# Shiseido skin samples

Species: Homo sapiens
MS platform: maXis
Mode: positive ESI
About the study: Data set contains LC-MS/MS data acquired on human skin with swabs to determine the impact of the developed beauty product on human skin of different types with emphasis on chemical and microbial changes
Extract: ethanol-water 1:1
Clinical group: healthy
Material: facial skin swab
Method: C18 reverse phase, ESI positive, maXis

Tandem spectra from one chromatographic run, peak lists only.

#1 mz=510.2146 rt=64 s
123.0404: 15;
170.0170: 21;
191.0554: 11;
206.0347: 14;
238.8321: 12;
249.0893: 13;
261.0469: 12;
265.8862: 13;
270.9146: 14;
278.8808: 13;
292.0805: 11;
304.1056: 100;
325.0120: 14;
339.0575: 16;
368.9878: 11;
374.1010: 14;
375.0729: 11;
376.1241: 98;
376.1953: 14;
377.1343: 67;
378.1414: 23;
413.0986: 11

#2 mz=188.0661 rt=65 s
118.0641: 9;
135.0870: 9;
144.0760: 4;
146.0581: 26;
154.8993: 7;
155.9747: 9;
173.0430: 11;
188.0699: 100

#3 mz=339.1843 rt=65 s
146.0613: 11;
147.1128: 4;
170.1316: 4;
188.0705: 68;
189.0569: 5;
203.0755: 8;
205.0954: 100;
206.1019: 17;
217.1351: 4;
269.0777: 5

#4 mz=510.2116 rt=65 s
205.9233: 12;
232.0641: 9;
238.0828: 9;
262.0549: 13;
299.0765: 12;
304.1056: 100;
305.1060: 9;
307.1359: 13;
314.0926: 19;
366.8466: 11;
368.9832: 11;
371.3243: 12;
374.8766: 21;
375.1683: 14;
376.1241: 99;
377.1363: 62;
378.1308: 14;
391.9913: 23;
422.8180: 12;
445.0770: 11;
493.5832: 9;
495.8066: 10

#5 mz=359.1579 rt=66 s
157.0820: 100;
157.1074: 10;
175.1203: 9;
185.0199: 8;
199.0463: 8;
223.0509: 18;
223.1115: 8;
224.0031: 8;
224.0426: 10;
224.9818: 13;
225.9953: 12;
226.0670: 60;
227.0661: 10;
228.1247: 15;
230.1045: 8;
241.0549: 13;
241.0962: 11;
265.0970: 8;
279.0957: 9;
289.1465: 11;
311.1456: 8;
324.9555: 10

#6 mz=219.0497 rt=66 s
96.0258: 8;
105.0382: 17;
112.9898: 11;
131.0010: 10;
149.0149: 9;
154.0735: 100;
158.9530: 5;
184.9640: 9;
189.0386: 21;
191.0570: 9;
204.0908: 6;
207.0478: 6;
209.0672: 73;
219.0523: 66

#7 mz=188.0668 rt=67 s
84.9601: 15;
115.0376: 10;
117.0654: 19;
118.0640: 20;
125.9837: 27;
142.0766: 18;
143.9977: 21;
146.0592: 76;
171.1373: 24;
188.0684: 100

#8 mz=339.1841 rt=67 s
157.0895: 10;
160.0957: 6;
170.0549: 4;
175.0000: 7;
188.0719: 82;
188.1230: 6;
189.0733: 8;
204.0850: 24;
205.0967: 100;
206.0976: 6;
207.1027: 8;
236.1394: 3;
275.9034: 10;
296.1328: 5;
313.0118: 6;
321.3197: 6;
337.0790: 6

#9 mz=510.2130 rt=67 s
173.0729: 8;
188.0172: 9;
199.9970: 8;
206.0302: 10;
243.0456: 10;
261.0363: 10;
261.0660: 12;
276.9996: 9;
288.9109: 9;
304.1070: 100;
305.1114: 20;
320.9652: 12;
321.9760: 11;
347.0663: 12;
350.0425: 11;
355.0672: 11;
375.2104: 8;
375.8953: 7;
376.1259: 38;
376.9867: 9;
377.1362: 53;
378.1688: 8

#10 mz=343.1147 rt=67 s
136.0778: 19;
171.0311: 17;
175.0906: 12;
188.0742: 14;
191.0580: 16;
207.1316: 13;
209.0653: 36;
227.0329: 40;
229.0332: 12;
240.8727: 22;
244.1357: 12;
245.0482: 15;
247.0496: 9;
251.7287: 9;
270.1100: 10;
289.1326: 13;
302.0691: 12;
307.1439: 100;
308.1436: 13;
327.2025: 10;
334.1433: 21;
341.2704: 10

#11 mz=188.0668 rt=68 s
113.9641: 16;
134.9417: 10;
143.0752: 10;
143.9944: 5;
146.0554: 52;
147.0651: 18;
167.9294: 3;
170.0589: 3;
170.9694: 12;
171.1417: 6;
173.0413: 9;
188.0705: 100

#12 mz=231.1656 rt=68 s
87.0982: 14;
93.0688: 17;
116.0715: 15;
130.9984: 12;
132.1012: 36;
159.0921: 8;
213.0831: 4;
215.1226: 9;
231.1688: 100

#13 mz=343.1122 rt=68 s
116.0693: 13;
127.0542: 14;
161.9795: 9;
189.0375: 9;
191.0571: 28;
194.0681: 11;
207.0542: 9;
207.1129: 10;
209.0680: 37;
210.0648: 13;
227.0345: 12;
228.0219: 8;
229.0331: 20;
245.0530: 15;
252.0904: 8;
276.1404: 8;
296.1153: 22;
299.0741: 22;
304.3619: 7;
307.1435: 100;
308.1451: 8;
327.1959: 12

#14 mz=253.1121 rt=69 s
103.0767: 11;
105.0319: 9;
118.0852: 11;
120.0774: 10;
154.0744: 10;
166.0809: 20;
180.9214: 14;
198.9294: 26;
199.9276: 8;
207.1158: 15;
208.9175: 10;
216.9347: 22;
218.9092: 5;
221.0816: 15;
223.0754: 8;
234.0575: 13;
234.9506: 100;
235.0405: 5;
235.9552: 20;
253.1151: 17

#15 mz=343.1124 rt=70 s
129.1024: 23;
157.0829: 19;
164.0740: 16;
177.1089: 20;
187.0742: 16;
189.0762: 17;
191.0531: 23;
209.0702: 52;
211.0208: 17;
213.1189: 18;
216.1369: 16;
227.0350: 78;
228.0366: 19;
229.0330: 15;
229.0828: 14;
271.0088: 21;
300.9602: 16;
307.1392: 100;
309.1462: 21;
324.1177: 14;
325.1569: 16;
327.1003: 15

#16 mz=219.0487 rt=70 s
98.0680: 8;
104.0330: 9;
113.9964: 10;
133.0146: 21;
154.0754: 83;
157.0805: 7;
167.0196: 12;
169.0366: 13;
183.0191: 6;
189.0409: 12;
191.0579: 48;
192.0527: 8;
194.9378: 7;
197.0684: 11;
203.0692: 6;
204.0881: 16;
207.0506: 16;
209.0683: 36;
210.0890: 8;
211.0648: 5;
217.1006: 11;
219.0512: 100

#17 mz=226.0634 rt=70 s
82.0715: 83;
87.0298: 16;
90.0529: 100;
116.0684: 65;
125.0898: 79;
130.9857: 53;
154.0853: 20;
157.0843: 44;
165.0322: 48;
179.0666: 85;
202.9934: 70;
204.9469: 37;
206.9256: 41;
208.0617: 86;
209.0654: 46

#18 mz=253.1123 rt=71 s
150.0781: 8;
166.0809: 10;
167.0856: 8;
195.1114: 6;
196.0133: 7;
198.9248: 13;
199.0414: 8;
199.9267: 5;
207.0718: 6;
207.1097: 8;
209.0679: 5;
212.0057: 13;
213.9207: 7;
216.9375: 29;
224.0797: 6;
234.0286: 6;
234.9515: 100;
235.1085: 10;
235.9537: 9;
236.0307: 7;
237.0648: 8;
245.0475: 8

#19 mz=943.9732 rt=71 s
157.0793: 57;
457.9055: 51;
563.2335: 43;
621.6939: 67;
626.7587: 33;
679.9337: 80;
755.1848: 33;
806.7718: 43;
812.1658: 100;
843.9197: 50;
844.7336: 79

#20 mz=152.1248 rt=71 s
105.0394: 11;
106.9907: 10;
107.0050: 10;
117.0900: 96;
124.9988: 11;
125.8822: 3;
133.0125: 9;
134.0547: 14;
135.0686: 13;
135.1015: 100;
139.0381: 12;
141.0478: 12;
145.9830: 9;
152.1269: 46

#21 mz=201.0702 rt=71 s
109.0999: 10;
160.9643: 14;
176.9733: 11;
184.9681: 17;
193.0960: 11;
201.0710: 100

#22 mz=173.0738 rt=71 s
105.0404: 22;
113.0585: 20;
134.0568: 4;
150.0152: 20;
151.0095: 13;
153.0688: 20;
154.0760: 21;
156.9946: 13;
161.0608: 21;
169.0381: 16;
173.0744: 100

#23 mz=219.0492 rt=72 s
114.0549: 9;
114.9911: 6;
125.0534: 15;
133.0187: 6;
149.0136: 6;
151.0276: 4;
154.0746: 41;
154.1943: 3;
173.0524: 2;
185.0793: 5;
186.0757: 4;
189.0489: 6;
191.0588: 10;
193.0448: 6;
195.0761: 6;
204.0635: 4;
204.0846: 13;
207.0503: 8;
209.0706: 25;
210.0709: 5;
217.1049: 6;
219.0525: 100

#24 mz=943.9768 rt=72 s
503.8835: 2;
529.3881: 8;
547.0040: 9;
547.0715: 6;
573.8356: 16;
606.9000: 5;
641.3425: 10;
685.4366: 10;
844.7436: 9;
943.9908: 100

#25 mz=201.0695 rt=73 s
100.0731: 51;
119.0851: 51;
166.9673: 76;
173.1160: 94;
182.9900: 100;
184.9709: 57;
190.0825: 71

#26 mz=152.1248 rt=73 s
89.0620: 7;
105.0381: 15;
117.0910: 39;
117.1224: 8;
125.0562: 10;
133.0160: 6;
134.9897: 4;
135.0996: 100;
136.1076: 18;
152.1217: 11

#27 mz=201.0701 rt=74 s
109.0649: 17;
113.0983: 14;
124.0817: 15;
129.1056: 12;
163.0210: 8;
181.9867: 8;
184.9620: 3;
201.0698: 100

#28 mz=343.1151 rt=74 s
89.0589: 30;
133.0174: 29;
157.0975: 30;
173.0447: 28;
191.0662: 80;
207.0564: 41;
207.1058: 34;
209.0237: 40;
209.0694: 27;
227.0373: 100;
230.0041: 28;
245.0426: 33;
252.0990: 27;
281.1584: 26;
301.0630: 34;
307.1437: 100;
308.1410: 59;
309.1367: 28;
313.2085: 29;
324.1210: 31;
326.0414: 26;
343.1189: 81

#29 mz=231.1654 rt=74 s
86.0946: 100;
106.0539: 40;
132.1006: 80;
140.1069: 54;
185.1585: 40;
195.9047: 34;
213.9639: 63

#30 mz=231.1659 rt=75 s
86.0999: 33;
116.0687: 9;
123.0736: 30;
132.1029: 34;
154.0637: 25;
167.0775: 15;
183.9730: 25;
200.1410: 24;
201.9190: 27;
214.0257: 44;
215.1188: 18;
231.1655: 100

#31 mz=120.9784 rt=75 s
84.9596: 100;
84.9943: 9;
88.0270: 18;
94.9757: 12;
97.0251: 17;
102.9688: 81;
120.9794: 15

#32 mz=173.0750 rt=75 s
114.0870: 13;
116.9665: 14;
143.9919: 13;
154.0762: 33;
173.0775: 100

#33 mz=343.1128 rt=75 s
109.0401: 28;
171.0308: 22;
189.0398: 15;
191.0605: 41;
193.9626: 9;
207.1152: 13;
209.0652: 45;
211.0670: 27;
227.0311: 46;
229.0242: 20;
245.0483: 13;
264.1604: 27;
273.8683: 33;
293.1164: 26;
305.2070: 18;
307.1479: 100;
308.1512: 20;
309.1058: 25;
327.1940: 23;
328.0099: 16;
341.1521: 11;
343.1169: 97

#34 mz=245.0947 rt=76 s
143.9953: 100;
198.9521: 57;
228.9584: 58

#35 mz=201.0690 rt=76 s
99.0281: 1;
176.9775: 10;
177.9809: 11;
181.9825: 9;
182.9758: 12;
184.9704: 13;
201.0715: 100

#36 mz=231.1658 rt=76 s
97.9902: 20;
184.1081: 19;
185.1623: 15;
205.0740: 28;
231.1680: 100

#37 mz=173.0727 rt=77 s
96.8842: 13;
114.0286: 94;
124.9707: 80;
132.0443: 20;
134.0611: 62;
150.0110: 62;
154.0586: 58;
154.0785: 100;
154.9897: 19

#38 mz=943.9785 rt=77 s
99.0165: 10;
511.5665: 100;
600.4768: 98;
645.6984: 48;
660.6904: 45;
781.7469: 55;
878.5717: 53

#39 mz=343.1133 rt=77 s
109.0465: 29;
144.0621: 14;
163.0753: 16;
173.0497: 25;
187.0703: 24;
189.0341: 12;
191.0588: 19;
191.0892: 6;
209.0658: 10;
212.0902: 16;
224.1036: 19;
227.0349: 100;
228.1101: 17;
242.0441: 10;
245.9509: 7;
247.0329: 14;
307.1352: 19;
308.1438: 15;
309.0372: 14;
324.8764: 22;
325.1881: 14;
334.1382: 8

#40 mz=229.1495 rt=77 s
86.0991: 45;
105.0312: 43;
116.0695: 100;
118.0849: 49;
183.1105: 80;
211.1090: 44

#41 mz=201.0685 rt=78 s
84.0434: 94;
138.0495: 100;
141.9577: 82;
176.9887: 46;
177.9724: 25;
195.0221: 66

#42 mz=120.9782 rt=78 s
79.0201: 15;
84.9590: 100;
102.9669: 17;
120.9809: 34

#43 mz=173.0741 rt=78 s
84.9582: 9;
107.0418: 14;
114.0899: 9;
125.0556: 10;
128.1049: 10;
154.0710: 11;
154.9514: 4;
173.0780: 100

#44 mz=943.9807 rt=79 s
284.8691: 20;
454.2710: 13;
548.7874: 10;
660.6826: 7;
700.2625: 2;
738.8998: 9;
767.3056: 7;
774.1157: 15;
922.0179: 4;
929.3173: 3;
943.9871: 100

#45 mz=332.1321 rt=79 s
157.1176: 22;
159.0864: 29;
191.0557: 24;
199.0938: 23;
203.1366: 17;
207.0539: 28;
209.0742: 53;
219.0487: 100;
220.0573: 21;
225.1194: 21;
237.0654: 47;
250.0803: 27;
259.1675: 27;
262.1412: 22;
271.1128: 20;
294.9155: 49;
305.0907: 16;
312.9012: 27;
314.8762: 26;
316.0554: 32;
318.1100: 22;
332.1370: 49

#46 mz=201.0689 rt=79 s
158.9718: 56;
159.9734: 60;
176.9713: 40;
177.9918: 55;
182.9838: 100

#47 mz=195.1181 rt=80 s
84.9613: 6;
125.0598: 17;
133.0813: 10;
135.0682: 12;
158.9726: 19;
175.9796: 14;
176.9556: 7;
176.9806: 100;
178.2245: 2;
178.9790: 10

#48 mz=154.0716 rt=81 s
87.0281: 28;
114.0432: 27;
115.0126: 32;
117.9459: 23;
131.9738: 10;
133.9801: 22;
135.9366: 22;
136.0717: 12;
136.1095: 22;
154.0737: 100

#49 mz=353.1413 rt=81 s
151.0242: 6;
157.0858: 5;
173.0480: 5;
174.0477: 10;
181.0138: 7;
191.0607: 20;
193.0357: 6;
209.0679: 27;
215.0127: 5;
219.0528: 43;
237.0648: 100;
238.0628: 16;
239.0696: 5;
260.0814: 7;
263.0780: 9;
290.8929: 6;
307.1042: 50;
307.1422: 26;
308.1095: 10;
308.1446: 7;
309.1148: 5;
353.1408: 8

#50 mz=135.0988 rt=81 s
117.0903: 100;
118.0962: 43;
118.1408: 11;
120.9998: 69;
124.9726: 72

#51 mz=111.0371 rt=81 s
91.0246: 100;
109.0343: 67

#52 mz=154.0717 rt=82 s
96.0352: 100;
105.0377: 12;
115.0083: 34;
119.0352: 32;
131.0052: 60;
132.0437: 63;
134.0639: 59;
135.1231: 40;
135.9399: 25;
136.0711: 9;
151.0261: 37

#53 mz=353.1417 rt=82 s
171.0359: 8;
175.0286: 6;
178.9902: 6;
191.0556: 10;
205.0938: 6;
207.0727: 8;
209.0698: 14;
210.0761: 6;
219.0543: 45;
221.8863: 6;
237.0635: 100;
238.0655: 10;
249.0986: 6;
252.0861: 6;
263.0796: 18;
281.0852: 7;
307.1053: 46;
307.1386: 40;
308.1116: 15;
325.0031: 6;
334.0222: 8;
353.1429: 21

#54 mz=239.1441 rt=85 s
83.0874: 4;
89.0593: 77;
133.0852: 100;
133.1245: 4;
134.0920: 7;
151.0954: 14;
158.1115: 7;
167.0825: 11;
168.0717: 12;
177.1108: 22;
179.1187: 6;
195.1239: 28;
196.1293: 5;
198.2215: 9;
202.0352: 9;
205.0963: 5;
207.0441: 9;
220.0552: 11;
222.9918: 6;
223.1167: 8;
237.0637: 11

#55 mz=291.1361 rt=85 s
157.0832: 100;
158.0849: 5;
177.0692: 3;
191.0576: 3;
201.1161: 2;
202.0722: 2;
217.0767: 2;
233.9445: 2;
235.9038: 2;
244.0282: 2;
272.0473: 3;
275.3029: 3

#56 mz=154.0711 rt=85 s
105.0386: 53;
113.9599: 26;
125.0881: 36;
132.0418: 99;
136.0733: 100;
144.0232: 18;
151.0256: 48

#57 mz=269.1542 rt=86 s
133.0827: 21;
135.1010: 6;
145.0823: 27;
156.1042: 7;
157.0821: 100;
157.1048: 16;
158.0869: 9;
181.1064: 23;
195.0479: 13;
198.9247: 16;
205.1963: 14;
223.0133: 20;
234.9792: 8;
239.1489: 21;
252.1484: 16;
269.1559: 79

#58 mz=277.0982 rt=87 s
149.0184: 8;
203.2397: 19;
212.9193: 20;
216.0013: 23;
235.0244: 12;
237.0598: 23;
251.0819: 15;
259.1041: 9;
259.9185: 13;
268.0982: 17;
277.0975: 100

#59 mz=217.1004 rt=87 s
137.0490: 77;
157.0801: 36;
177.9268: 98;
189.0399: 86;
198.0413: 100

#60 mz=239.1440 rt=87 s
89.0586: 21;
90.0640: 1;
107.0713: 2;
133.0848: 44;
134.0863: 2;
134.1440: 2;
151.0762: 2;
151.0930: 5;
169.0406: 1;
177.1128: 10;
178.1119: 3;
192.0704: 1;
192.9805: 1;
195.1208: 8;
196.1239: 2;
209.0181: 1;
220.0557: 1;
221.0448: 2;
221.1401: 2;
223.0438: 2;
223.9569: 2;
239.1479: 100
